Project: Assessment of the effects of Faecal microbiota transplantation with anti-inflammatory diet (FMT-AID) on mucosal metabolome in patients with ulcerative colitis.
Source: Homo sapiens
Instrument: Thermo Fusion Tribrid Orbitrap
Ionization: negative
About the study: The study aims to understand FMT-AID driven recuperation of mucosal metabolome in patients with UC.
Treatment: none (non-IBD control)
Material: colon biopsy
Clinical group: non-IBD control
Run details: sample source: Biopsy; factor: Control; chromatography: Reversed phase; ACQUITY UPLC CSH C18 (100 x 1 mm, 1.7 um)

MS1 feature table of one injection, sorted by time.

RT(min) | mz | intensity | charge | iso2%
0.22 | 91.0052 | 2.1e4 | - | -
0.31 | 306.9194 | 1.8e4 | - | -
0.34 | 135.0311 | 3.3e4 | - | -
0.40 | 119.9469 | 6.6e4 | - | -
0.45 | 207.8367 | 1.5e5 | - | -
0.45 | 205.8397 | 1.5e5 | - | -
0.45 | 257.8194 | 1.3e5 | - | -
0.45 | 255.8223 | 1.2e5 | - | -
0.45 | 197.8079 | 2.4e4 | - | -
0.48 | 150.9469 | 2.2e5 | - | -
0.48 | 216.9373 | 9.3e4 | - | -
0.48 | 243.9564 | 7.5e4 | - | -
0.48 | 170.8332 | 7.1e4 | - | -
0.48 | 419.8902 | 3.9e4 | - | -
0.51 | 264.9278 | 2.5e5 | - | -
0.51 | 356.9248 | 2.5e5 | - | -
0.51 | 102.9887 | 1.6e5 | - | -
0.51 | 100.9336 | 1.6e5 | - | -
0.51 | 408.9346 | 1.5e5 | 1 | -
0.51 | 146.9612 | 1.2e5 | - | -
0.51 | 202.1198 | 9.6e4 | - | -
0.51 | 304.9141 | 9.2e4 | - | -
0.51 | 259.1416 | 7.4e4 | - | -
0.51 | 232.1305 | 7.3e4 | - | -
0.51 | 116.9862 | 4.9e4 | - | -
0.51 | 178.9490 | 4.4e4 | - | -
0.51 | 427.9312 | 2.6e4 | - | -
0.54 | 424.9096 | 1.8e5 | - | -
0.54 | 440.8844 | 8.5e4 | - | -
0.54 | 173.0068 | 7.5e4 | - | -
0.54 | 284.1233 | 3.1e4 | - | -
0.57 | 326.9022 | 2.6e5 | - | -
0.57 | 142.9962 | 1.4e5 | - | -
0.60 | 450.8303 | 3.0e5 | - | -
0.60 | 213.0859 | 3.0e5 | - | -
0.60 | 502.8438 | 2.7e5 | - | -
0.60 | 418.8822 | 2.1e5 | - | -
0.60 | 229.0599 | 1.2e5 | - | -
0.60 | 198.9453 | 9.9e4 | - | -
0.63 | 145.0982 | 3.0e5 | - | -
0.63 | 298.8811 | 2.8e5 | - | -
0.63 | 325.0539 | 2.7e5 | - | -
0.63 | 409.0156 | 2.2e5 | - | -
0.63 | 238.0239 | 1.7e5 | - | -
0.63 | 393.0416 | 1.4e5 | - | -
0.63 | 461.0294 | 6.8e4 | - | -
0.63 | 306.0117 | 3.7e4 | - | -
0.66 | 255.0724 | 2.0e5 | - | -
0.69 | 237.0916 | 2.5e5 | - | -
0.69 | 334.1262 | 2.5e5 | - | -
0.69 | 202.0833 | 1.4e5 | - | -
0.71 | 168.0278 | 3.1e5 | - | -
0.71 | 175.0724 | 2.8e5 | - | -
0.71 | 113.0244 | 2.8e5 | - | -
0.71 | 251.9895 | 2.2e5 | - | -
0.71 | 143.0351 | 1.7e5 | - | -
0.71 | 173.4680 | 1.3e5 | - | -
0.71 | 306.0847 | 7.8e4 | - | -
0.71 | 307.1153 | 6.8e4 | - | -
0.74 | 454.1240 | 2.9e5 | - | -
0.74 | 279.0391 | 2.8e5 | - | -
0.74 | 132.0331 | 2.8e5 | - | -
0.74 | 103.0244 | 2.7e5 | - | -
0.74 | 157.0157 | 2.2e5 | - | -
0.74 | 133.0118 | 1.8e5 | - | -
0.74 | 207.0183 | 1.3e5 | - | -
0.74 | 146.0399 | 1.2e5 | - | -
0.74 | 191.0378 | 1.1e5 | - | -
0.74 | 202.0249 | 1.0e5 | - | -
0.74 | 160.0277 | 7.1e4 | - | -
0.74 | 187.0419 | 6.0e4 | - | -
0.77 | 487.1791 | 3.0e5 | - | -
0.77 | 299.0983 | 2.9e5 | - | -
0.77 | 263.0562 | 2.6e5 | - | -
0.77 | 107.0157 | 2.6e5 | - | -
0.77 | 345.0980 | 2.2e5 | - | -
0.77 | 455.1029 | 1.8e5 | - | -
0.77 | 189.0881 | 1.7e5 | - | -
0.77 | 201.0882 | 1.5e5 | - | -
0.77 | 131.0350 | 1.2e5 | - | -
0.77 | 125.0356 | 1.1e5 | - | -
0.77 | 112.0516 | 6.7e4 | - | -
0.79 | 101.0244 | 2.7e5 | - | -
0.79 | 275.0730 | 2.6e5 | - | -
0.79 | 274.0770 | 2.4e5 | - | -
0.79 | 149.0454 | 1.8e5 | - | -
0.79 | 161.0263 | 1.7e5 | - | -
0.79 | 266.0050 | 1.5e5 | - | -
0.79 | 185.0568 | 1.3e5 | - | -
0.79 | 337.0565 | 1.0e5 | - | -
0.79 | 317.1108 | 1.0e5 | - | -
0.79 | 320.1106 | 9.5e4 | - | -
0.79 | 229.0468 | 9.3e4 | - | -
0.79 | 75.0086 | 6.4e4 | - | -
0.82 | 160.9355 | 2.8e5 | - | -
0.82 | 285.0193 | 2.4e5 | - | -
0.82 | 230.0073 | 2.3e5 | - | -
0.82 | 247.0575 | 2.0e5 | - | -
0.82 | 166.9729 | 1.9e5 | - | -
0.82 | 161.0626 | 1.8e5 | - | -
0.82 | 551.1478 | 1.7e5 | - | -
0.82 | 533.1370 | 1.6e5 | - | -
0.82 | 354.0732 | 1.5e5 | - | -
0.82 | 217.0163 | 1.4e5 | - | -
0.82 | 243.0390 | 1.3e5 | - | -
0.82 | 272.0658 | 1.3e5 | - | -
0.82 | 331.1267 | 1.1e5 | - | -
0.82 | 223.0462 | 1.0e5 | - | -
0.82 | 480.1131 | 9.5e4 | - | -
0.82 | 323.0417 | 8.5e4 | - | -
0.82 | 312.0261 | 8.5e4 | - | -
0.82 | 387.0932 | 7.8e4 | - | -
0.82 | 430.1215 | 7.4e4 | - | -
0.82 | 165.9765 | 7.3e4 | - | -
0.82 | 368.0594 | 6.7e4 | - | -
0.82 | 482.1032 | 6.0e4 | - | -
0.82 | 457.0868 | 5.8e4 | - | -
0.82 | 304.0793 | 5.2e4 | - | -
0.85 | 372.0822 | 2.9e5 | - | -
0.85 | 139.9975 | 2.6e5 | - | -
0.85 | 322.0451 | 2.5e5 | - | -
0.85 | 221.9845 | 2.3e5 | - | -
0.85 | 763.1937 | 2.3e5 | - | -
0.85 | 139.9802 | 9.7e4 | - | -
0.85 | 336.0617 | 9.4e4 | - | -
0.85 | 122.9660 | 7.0e4 | - | -
0.88 | 423.9939 | 1.2e5 | - | -
0.88 | 378.0134 | 1.0e5 | - | -
0.88 | 205.0356 | 7.3e4 | - | -
0.88 | 291.0127 | 6.4e4 | - | -
0.88 | 417.9390 | 5.6e4 | - | -
0.88 | 236.0779 | 5.3e4 | - | -
0.88 | 384.0380 | 4.0e4 | - | -
0.91 | 521.9711 | 3.0e5 | - | -
0.91 | 500.1269 | 2.9e5 | 1 | -
0.91 | 111.0087 | 2.9e5 | - | -
0.91 | 164.8361 | 2.8e5 | - | -
0.91 | 419.0689 | 2.4e5 | - | -
0.91 | 330.8801 | 1.8e5 | - | -
0.91 | 303.0495 | 1.7e5 | - | -
0.91 | 459.1004 | 1.6e5 | - | -
0.91 | 85.0294 | 1.4e5 | - | -
0.91 | 232.9026 | 1.4e5 | - | -
0.91 | 314.9937 | 1.1e5 | - | -
0.91 | 220.9431 | 1.1e5 | - | -
0.91 | 475.9905 | 9.1e4 | - | -
0.91 | 477.1109 | 8.5e4 | - | -
0.91 | 254.0159 | 7.9e4 | - | -
0.91 | 335.9663 | 7.5e4 | - | -
0.91 | 433.9436 | 7.3e4 | - | -
0.91 | 300.9100 | 7.3e4 | - | -
0.91 | 158.8467 | 6.9e4 | - | -
0.91 | 527.1030 | 6.3e4 | - | -
0.91 | 202.9324 | 5.7e4 | - | -
0.91 | 379.0292 | 4.7e4 | - | -
0.91 | 364.9858 | 4.5e4 | - | -
0.91 | 152.0023 | 4.2e4 | - | -
0.91 | 247.0043 | 3.5e4 | - | -
0.94 | 398.8870 | 2.8e5 | - | -
0.94 | 208.9860 | 2.6e5 | - | -
0.94 | 205.8397 | 2.2e5 | - | -
0.94 | 304.0346 | 1.9e5 | - | -
0.94 | 245.0073 | 1.8e5 | - | -
0.94 | 402.0118 | 1.4e5 | - | -
0.94 | 409.0442 | 1.3e5 | - | -
0.94 | 319.0441 | 8.9e4 | - | -
0.94 | 397.8907 | 8.4e4 | - | -
0.94 | 210.9830 | 8.4e4 | - | -
0.94 | 112.9880 | 8.3e4 | - | -
0.94 | 296.9832 | 6.5e4 | - | -
0.94 | 421.0399 | 6.4e4 | - | -
0.94 | 361.0186 | 6.3e4 | - | -
0.94 | 462.9633 | 5.1e4 | - | -
0.94 | 414.0626 | 5.0e4 | - | -
0.94 | 83.0137 | 4.9e4 | - | -
0.94 | 390.0815 | 4.5e4 | - | -
0.94 | 344.9170 | 4.1e4 | - | -
0.94 | 415.0739 | 4.0e4 | - | -
0.97 | 132.8681 | 3.1e5 | - | -
0.97 | 496.8642 | 2.7e5 | - | -
0.97 | 463.0271 | 2.1e5 | - | -
0.97 | 451.0506 | 1.9e5 | - | -
0.97 | 326.0655 | 1.7e5 | - | -
0.97 | 304.1157 | 1.6e5 | - | -
0.97 | 428.8570 | 1.5e5 | - | -
0.97 | 518.1375 | 1.3e5 | - | -
0.97 | 184.0017 | 1.3e5 | - | -
0.97 | 427.0546 | 1.1e5 | - | -
0.97 | 145.0142 | 9.4e4 | - | -
0.97 | 402.0928 | 8.5e4 | - | -
0.97 | 428.0584 | 8.2e4 | - | -
0.97 | 495.8679 | 7.5e4 | - | -
0.97 | 254.9916 | 6.6e4 | - | -
0.97 | 576.1796 | 6.0e4 | - | -
0.97 | 439.0503 | 4.9e4 | - | -
0.97 | 308.1097 | 4.5e4 | - | -
0.97 | 561.0038 | 4.5e4 | - | -
0.97 | 194.9568 | 3.5e4 | - | -
0.97 | 261.0022 | 3.3e4 | - | -
0.97 | 310.9790 | 3.2e4 | - | -
1.00 | 568.1300 | 2.8e5 | 1 | -
1.00 | 385.0633 | 2.7e5 | - | -
1.00 | 189.0340 | 2.7e5 | - | -
1.00 | 444.8205 | 2.4e5 | - | -
1.00 | 370.9794 | 2.4e5 | - | -
1.00 | 469.0610 | 1.4e5 | - | -
1.00 | 163.0248 | 1.3e5 | - | -
1.00 | 189.0042 | 1.2e5 | - | -
1.00 | 542.7979 | 1.2e5 | - | -
1.00 | 258.0389 | 1.2e5 | - | -
1.00 | 136.8631 | 9.5e4 | - | -
1.00 | 617.2061 | 9.5e4 | - | -
1.00 | 194.9535 | 9.3e4 | - | -
1.00 | 272.9444 | 8.7e4 | - | -
1.00 | 368.9638 | 8.6e4 | - | -
1.00 | 435.0556 | 8.3e4 | - | -
1.00 | 382.8202 | 7.8e4 | - | -
1.00 | 219.0149 | 6.9e4 | - | -
1.00 | 531.9206 | 6.7e4 | - | -
1.00 | 512.0395 | 6.6e4 | - | -
1.00 | 201.0212 | 6.3e4 | - | -
1.00 | 391.0340 | 6.2e4 | - | -
1.00 | 237.0254 | 5.6e4 | - | -
1.00 | 484.1319 | 5.3e4 | - | -
1.00 | 308.0888 | 5.1e4 | - | -
1.00 | 405.9832 | 4.2e4 | - | -
1.00 | 268.0501 | 3.7e4 | - | -
1.03 | 309.0469 | 2.8e5 | - | -
1.03 | 290.0888 | 2.5e5 | - | -
1.03 | 134.8647 | 1.8e5 | - | -
1.03 | 343.0524 | 1.5e5 | - | -
1.03 | 241.8165 | 1.2e5 | - | -
1.03 | 310.1033 | 1.1e5 | - | -
1.03 | 243.8136 | 1.0e5 | - | -
1.03 | 624.0129 | 9.5e4 | - | -
1.03 | 134.8659 | 9.1e4 | - | -
1.03 | 281.9790 | 8.6e4 | - | -
1.03 | 243.0626 | 8.3e4 | - | -
1.03 | 478.0978 | 7.1e4 | - | -
1.03 | 286.8397 | 6.9e4 | - | -
1.03 | 193.0243 | 6.5e4 | - | -
1.03 | 609.1561 | 5.6e4 | - | -
1.03 | 408.9563 | 5.6e4 | - | -
1.03 | 328.0627 | 5.5e4 | - | -
1.03 | 195.9505 | 5.4e4 | - | -
1.03 | 404.9849 | 5.2e4 | - | -
1.03 | 526.8352 | 4.9e4 | - | -
1.03 | 273.8243 | 4.4e4 | - | -
1.03 | 271.8275 | 4.3e4 | - | -
1.03 | 272.0546 | 4.0e4 | - | -
1.03 | 315.8851 | 4.0e4 | - | -
1.03 | 529.0143 | 3.7e4 | - | -
1.03 | 167.9972 | 3.6e4 | - | -
1.03 | 343.0919 | 3.1e4 | - | -
1.03 | 606.8742 | 3.0e4 | - | -
1.06 | 158.9254 | 2.3e5 | - | -
1.06 | 519.0534 | 1.8e5 | - | -
1.06 | 284.8432 | 1.8e5 | - | -
1.06 | 159.0106 | 1.7e5 | - | -
1.06 | 442.1212 | 1.7e5 | - | -
1.06 | 273.0386 | 1.6e5 | - | -
1.06 | 350.0420 | 1.3e5 | - | -
1.06 | 332.1107 | 1.3e5 | - | -
1.06 | 471.0432 | 1.2e5 | - | -
1.06 | 430.0878 | 1.1e5 | - | -
1.06 | 288.0539 | 1.0e5 | - | -
1.06 | 177.0404 | 9.1e4 | - | -
1.06 | 526.0357 | 8.0e4 | - | -
1.06 | 215.8688 | 7.4e4 | - | -
1.06 | 538.1190 | 6.8e4 | - | -
1.06 | 424.1107 | 5.9e4 | - | -
1.06 | 290.0369 | 5.0e4 | - | -
1.06 | 569.0206 | 4.7e4 | - | -
1.06 | 721.9909 | 4.5e4 | - | -
1.06 | 354.0620 | 4.5e4 | - | -
1.06 | 292.9319 | 4.4e4 | - | -
1.06 | 506.9333 | 4.3e4 | - | -
1.06 | 158.0143 | 4.1e4 | - | -
1.06 | 414.8874 | 4.0e4 | - | -
1.06 | 450.1066 | 3.8e4 | - | -
1.06 | 544.9258 | 3.7e4 | - | -
1.06 | 456.9816 | 3.7e4 | - | -
1.06 | 357.0128 | 3.0e4 | - | -
1.09 | 238.9773 | 3.1e5 | - | -
1.09 | 133.0168 | 2.8e5 | - | -
1.09 | 261.8056 | 2.2e5 | - | -
1.09 | 194.9426 | 1.7e5 | - | -
1.09 | 332.0314 | 1.6e5 | - | -
1.09 | 486.0431 | 1.4e5 | - | -
1.09 | 194.9398 | 8.8e4 | - | -
1.09 | 275.0274 | 8.6e4 | - | -
1.09 | 176.9403 | 8.2e4 | - | -
1.09 | 237.9810 | 7.4e4 | - | -
1.09 | 169.8337 | 6.4e4 | - | -
1.09 | 179.8922 | 6.0e4 | - | -
1.09 | 356.9897 | 4.4e4 | - | -
1.09 | 706.8150 | 4.3e4 | - | -
1.09 | 293.8563 | 4.3e4 | - | -
1.09 | 255.8163 | 3.8e4 | - | -
1.09 | 379.9564 | 3.1e4 | - | -
1.12 | 98.9738 | 1.9e5 | - | -
1.12 | 303.0128 | 1.4e5 | - | -
1.12 | 574.9364 | 1.2e5 | - | -
1.12 | 349.0228 | 1.2e5 | - | -
1.12 | 233.8351 | 8.7e4 | - | -
1.12 | 167.8367 | 8.2e4 | - | -
1.12 | 269.8801 | 7.9e4 | - | -
1.12 | 366.9608 | 7.7e4 | - | -
1.12 | 328.9686 | 7.7e4 | - | -
1.12 | 292.9139 | 7.6e4 | - | -
1.12 | 133.0204 | 6.5e4 | - | -
1.12 | 392.9054 | 6.2e4 | - | -
1.12 | 198.8661 | 6.0e4 | - | -
1.12 | 434.0717 | 6.0e4 | - | -
1.12 | 351.0279 | 5.3e4 | - | -
1.12 | 368.9999 | 5.1e4 | - | -
1.12 | 336.9545 | 4.7e4 | - | -
1.12 | 737.7443 | 4.6e4 | - | -
1.12 | 280.9935 | 4.2e4 | - | -
1.15 | 329.0051 | 2.6e5 | - | -
1.15 | 381.8124 | 2.3e5 | - | -
1.15 | 496.0039 | 2.1e5 | - | -
1.15 | 552.9544 | 2.0e5 | - | -
1.15 | 331.9485 | 1.6e5 | - | -
1.15 | 156.8658 | 1.6e5 | - | -
1.15 | 350.9506 | 1.5e5 | - | -
1.15 | 257.8795 | 1.4e5 | - | -
1.15 | 608.8376 | 1.3e5 | - | -
1.15 | 116.0070 | 1.2e5 | - | -
1.15 | 639.7672 | 1.2e5 | - | -
1.15 | 431.0369 | 1.2e5 | - | -
1.15 | 207.0146 | 1.1e5 | - | -
1.15 | 116.0353 | 9.9e4 | - | -
1.15 | 151.8741 | 9.3e4 | - | -
1.15 | 259.8764 | 9.3e4 | - | -
1.15 | 446.8208 | 7.6e4 | - | -
1.15 | 484.9880 | 7.6e4 | - | -
1.15 | 221.9026 | 7.2e4 | - | -
1.15 | 383.8095 | 7.0e4 | - | -
1.15 | 321.0234 | 5.7e4 | - | -
1.15 | 260.0170 | 5.2e4 | - | -
1.15 | 381.8803 | 5.1e4 | - | -
1.15 | 389.0695 | 5.1e4 | - | -
1.15 | 214.9964 | 5.0e4 | - | -
1.15 | 190.9730 | 5.0e4 | - | -
1.15 | 233.0783 | 4.3e4 | - | -
1.15 | 672.9142 | 4.3e4 | - | -
1.15 | 631.1517 | 4.3e4 | - | -
1.15 | 295.8531 | 3.7e4 | - | -
1.15 | 484.9044 | 3.5e4 | - | -
1.15 | 642.7755 | 3.2e4 | - | -
1.15 | 126.9801 | 2.8e4 | - | -
1.18 | 364.9453 | 3.0e5 | - | -
1.18 | 252.9735 | 3.0e5 | - | -
1.18 | 133.0116 | 2.8e5 | - | -
1.18 | 424.9667 | 2.8e5 | - | -
1.18 | 154.8687 | 2.6e5 | - | -
1.18 | 268.9838 | 2.3e5 | - | -
1.18 | 297.0151 | 2.0e5 | - | -
1.18 | 713.9543 | 2.0e5 | - | -
1.18 | 276.9290 | 1.9e5 | - | -
1.18 | 456.0669 | 1.8e5 | - | -
1.18 | 343.0207 | 1.7e5 | - | -
1.18 | 194.9520 | 1.7e5 | - | -
1.18 | 209.8085 | 1.5e5 | - | -
1.18 | 137.8918 | 1.4e5 | - | -
1.18 | 476.9592 | 1.4e5 | - | -
1.18 | 363.0342 | 1.2e5 | - | -
1.18 | 541.7899 | 1.2e5 | - | -
1.18 | 582.0756 | 1.2e5 | - | -
1.18 | 321.8090 | 1.1e5 | - | -
1.18 | 144.9234 | 1.1e5 | - | -
1.18 | 207.8113 | 1.1e5 | - | -
1.18 | 232.9397 | 9.4e4 | - | -
1.18 | 637.9588 | 7.9e4 | - | -
1.18 | 586.8552 | 7.6e4 | - | -
1.18 | 292.9338 | 7.4e4 | - | -
1.18 | 426.9821 | 6.6e4 | - | -
1.18 | 417.0215 | 5.6e4 | - | -
1.18 | 318.7049 | 5.5e4 | - | -
1.18 | 133.0091 | 5.4e4 | - | -
1.18 | 436.9667 | 5.3e4 | - | -
1.18 | 650.9318 | 4.9e4 | - | -
1.18 | 314.7108 | 4.5e4 | - | -
1.18 | 116.9208 | 4.2e4 | - | -
1.18 | 448.9277 | 4.0e4 | - | -
1.18 | 374.9062 | 3.0e4 | - | -
1.21 | 197.8017 | 1.3e5 | - | -
1.21 | 176.9407 | 1.0e5 | - | -
1.21 | 211.0014 | 1.0e5 | - | -
1.21 | 176.9319 | 8.8e4 | - | -
1.21 | 539.9814 | 7.8e4 | - | -
1.21 | 159.9653 | 6.3e4 | - | -
1.21 | 442.0041 | 5.6e4 | - | -
1.21 | 593.9811 | 5.2e4 | - | -
1.21 | 680.0534 | 5.0e4 | - | -
1.21 | 134.9503 | 4.7e4 | - | -
1.21 | 544.7983 | 4.7e4 | - | -
1.21 | 644.0414 | 4.6e4 | - | -
1.21 | 296.8955 | 4.5e4 | - | -
